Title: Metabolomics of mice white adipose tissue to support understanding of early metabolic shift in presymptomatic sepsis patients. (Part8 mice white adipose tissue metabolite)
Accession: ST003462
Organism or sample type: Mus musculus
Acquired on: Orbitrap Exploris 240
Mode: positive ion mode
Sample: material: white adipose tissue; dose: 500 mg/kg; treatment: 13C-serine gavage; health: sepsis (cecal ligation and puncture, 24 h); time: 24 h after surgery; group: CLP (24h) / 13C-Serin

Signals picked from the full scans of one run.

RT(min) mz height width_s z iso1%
9.06 297.204 2.9e6 3 1 16
9.06 275.222 7.7e5 4 - -
9.07 257.211 4.2e6 5 1 17
9.07 191.086 2.4e6 4 1 15
9.08 371.240 6.9e7 5 1 21
9.08 349.258 1.4e7 5 1 21
9.08 366.285 1.1e7 5 1 19
9.08 387.214 3.7e6 5 1 22
9.08 392.281 7.2e5 5 - -
9.08 719.492 7.1e5 4 1 50
9.09 331.248 4.3e7 4 1 20
9.09 380.301 1.9e6 5 - -
9.10 87.080 2.8e7 5 - -
9.10 73.065 7.4e6 9 - -
9.12 297.082 9.3e5 5 - -
9.13 200.201 1.3e6 5 1 13
9.14 416.367 2.9e6 3 1 29
9.15 87.080 2.6e7 3 - -
9.18 247.227 8.0e5 7 1 15
9.19 440.268 2.6e6 4 1 21
9.20 336.311 2.5e6 3 1 18
9.20 443.205 2.1e6 4 1 22
9.20 421.223 1.3e6 4 1 22
9.20 416.268 1.1e6 4 1 22
9.20 319.284 9.5e5 4 1 18
9.20 459.179 8.6e5 3 1 20
9.21 291.253 1.2e6 9 1 20
9.22 273.185 1.3e6 5 1 26
9.26 87.080 2.7e7 6 - -
9.26 399.235 3.6e6 5 1 22
9.26 394.280 1.2e6 5 1 20
9.27 297.204 4.4e7 4 1 17
9.27 257.211 2.7e7 4 1 15
9.27 275.222 2.1e7 4 1 17
9.27 571.418 2.7e6 3 1 32
9.27 183.174 2.4e6 4 1 9
9.27 313.178 2.1e6 4 1 16
9.27 359.243 2.0e6 5 1 21
9.27 292.248 1.3e6 4 1 16
9.28 460.294 3.7e6 3 1 22
9.28 380.337 3.4e6 3 1 26
9.28 363.311 7.3e5 3 1 22
9.29 73.065 6.8e6 5 - -
9.29 251.201 3.9e6 4 1 17
9.29 487.231 1.2e6 4 1 19
9.29 465.249 1.1e6 3 1 21
9.29 268.227 1.0e6 4 1 18
9.29 191.179 8.8e5 5 1 14
9.32 373.306 7.0e5 4 - -
9.36 424.363 4.1e6 4 1 28
9.36 504.320 3.5e6 3 1 25
9.42 381.298 1.1e7 11 1 23
9.42 359.316 7.5e6 11 - -
9.42 427.267 2.7e6 7 1 24
9.42 422.311 1.9e6 5 1 23
9.42 397.271 1.1e6 12 1 24
9.42 405.285 8.4e5 5 1 23
9.43 468.389 4.4e6 4 1 26
9.43 548.346 1.7e6 4 1 28
9.45 73.065 7.0e6 13 - -
9.45 376.342 2.4e6 11 - -
9.45 341.305 2.3e6 11 1 23
9.45 371.327 1.9e6 3 1 24
9.45 360.319 1.7e6 11 1 13
9.49 653.406 9.4e5 5 2 72
9.50 512.416 2.7e6 4 1 29
9.50 631.393 1.4e6 5 2 69
9.50 592.373 1.2e6 4 1 32
9.51 609.380 1.8e6 6 2 67
9.52 258.243 9.8e5 6 - -
9.53 587.367 2.2e6 5 2 65
9.54 87.080 2.8e7 3 - -
9.54 101.096 5.7e6 40 - -
9.54 565.353 2.2e6 9 2 68
9.54 556.442 1.3e6 5 1 33
9.54 636.399 1.0e6 4 1 34
9.55 247.227 2.9e6 4 1 16
9.55 543.340 2.6e6 8 2 64
9.55 403.233 2.3e6 4 1 25
9.55 107.070 1.1e6 5 - -
9.55 425.215 9.3e5 4 1 22
9.55 329.160 8.5e5 4 1 18
9.57 521.327 2.5e6 9 2 60
9.59 499.314 2.3e6 9 2 66
9.59 291.253 1.3e6 4 1 22
9.59 680.425 7.9e5 4 1 32
9.61 477.301 1.6e6 10 2 58
9.62 325.199 1.9e6 5 1 17
9.62 285.206 1.4e6 3 1 16
9.62 455.288 9.5e5 9 2 54
9.62 892.542 7.1e5 9 1 56
9.64 848.516 1.0e6 8 1 53
9.65 87.080 2.7e7 4 - -
9.65 804.489 1.4e6 9 1 43
9.65 422.311 1.3e6 5 1 19
9.66 427.267 2.7e6 5 1 23
9.66 760.463 1.2e6 9 1 49
9.66 405.285 8.6e5 5 1 27
9.68 287.222 1.9e7 7 1 17
9.68 245.175 5.9e6 4 1 15
